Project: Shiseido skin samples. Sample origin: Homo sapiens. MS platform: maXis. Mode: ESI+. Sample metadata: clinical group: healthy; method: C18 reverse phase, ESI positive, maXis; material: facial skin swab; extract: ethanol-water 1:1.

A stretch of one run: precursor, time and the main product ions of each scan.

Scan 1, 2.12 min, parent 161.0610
mz = 161.0639, 139.0506, 148.0564, 126.0448, 119.0007, 140.0547, 143.9955, 150.0499, 117.0371, 135.0491, 149.9889, 141.0464, 125.9826, 145.0181
I = 100, 11, 3, 2, 1, 1, 1, 1, 1, 1, 1, 1, 1, 1

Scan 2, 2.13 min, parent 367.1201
mz = 321.1210, 277.0947, 251.0777, 233.0665, 322.1255, 189.0436, 207.0539, 323.1266
I = 100, 21, 18, 11, 9, 7, 7, 4

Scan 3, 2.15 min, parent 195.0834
mz = 195.0868, 176.9806, 158.9673, 138.0719, 140.0742, 89.0582, 177.0101, 159.1173, 133.0821, 140.9537, 158.9183, 177.9749
I = 100, 14, 4, 4, 3, 3, 3, 2, 1, 1, 1, 1

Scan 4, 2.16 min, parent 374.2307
mz = 357.2109, 358.2116, 195.1200, 145.0853, 357.4144, 313.1476, 89.0581, 133.0800, 295.1799, 251.1293, 151.0867, 177.1163, 355.1918, 359.2180, 135.0899, 358.8666, 189.1250, 329.2006, 149.0596
I = 100, 20, 14, 12, 7, 6, 6, 5, 5, 5, 5, 5, 4, 4, 4, 4, 3, 3, 3

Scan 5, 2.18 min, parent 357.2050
mz = 357.2085, 133.0854, 145.0862, 101.0581, 207.1230, 195.1239, 189.1096, 163.0992, 331.0241, 251.1525, 262.9148, 151.0941, 269.1568, 313.1868, 324.7925, 339.2164, 332.2273, 222.1964, 173.0745, 273.8486, 355.2948, 191.0488
I = 100, 37, 31, 20, 15, 14, 11, 10, 8, 8, 7, 7, 7, 7, 6, 6, 6, 6, 6, 6, 6, 6

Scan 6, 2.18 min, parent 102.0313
mz = 79.0169, 88.0242, 100.0308, 87.2130, 79.3711, 79.5203
I = 100, 93, 88, 46, 39, 10

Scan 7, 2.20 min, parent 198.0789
mz = 198.0820, 176.0692, 167.0618, 181.0379, 145.0462, 174.9859, 132.0425, 154.0546, 177.0680, 128.0367, 120.0139, 156.9683, 176.9849, 192.9780, 119.0752, 189.0474, 178.9753, 157.9786, 137.1119, 179.0470
I = 100, 30, 6, 5, 5, 5, 4, 4, 4, 4, 4, 3, 3, 3, 3, 3, 3, 3, 2, 1

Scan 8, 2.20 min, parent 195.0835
mz = 195.0866, 176.9778, 138.0642, 179.0933, 180.0634, 175.9689, 135.0413, 158.9676, 133.0832, 178.9270, 178.9836, 151.0948
I = 100, 55, 25, 15, 13, 11, 11, 9, 7, 7, 6, 4

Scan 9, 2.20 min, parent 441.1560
mz = 395.1569, 351.1294, 396.1595, 307.1013, 263.0795, 397.1606, 219.0565, 395.2178, 289.0876, 352.1406, 207.0541
I = 100, 15, 13, 8, 7, 5, 4, 4, 4, 4, 3

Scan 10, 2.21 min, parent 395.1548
mz = 307.1031, 246.0052, 351.1281, 199.1517, 189.0398, 282.8462, 263.0747, 350.0546, 349.2156, 237.0655, 295.1294, 325.0005, 393.2038, 393.3094, 359.1426, 389.9383, 290.8963, 329.0382
I = 100, 70, 58, 58, 55, 52, 42, 42, 40, 38, 36, 30, 28, 27, 24, 24, 21, 20

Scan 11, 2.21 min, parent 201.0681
mz = 184.9656, 169.0274, 179.0679, 166.9672, 182.9772, 174.9857, 191.9351
I = 100, 44, 42, 40, 37, 28, 26

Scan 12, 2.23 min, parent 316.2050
mz = 123.1163, 209.0786, 102.0933, 149.0569, 203.1074, 240.1013, 224.8908, 301.3541, 105.0298, 298.1721, 170.0618, 264.0907, 221.0753, 260.1533, 255.1235, 285.0864, 236.8505, 184.1703, 187.1070, 248.9346, 176.0440, 242.8817
I = 100, 99, 98, 75, 54, 53, 46, 43, 43, 43, 37, 37, 36, 36, 36, 36, 33, 32, 30, 28, 26, 25
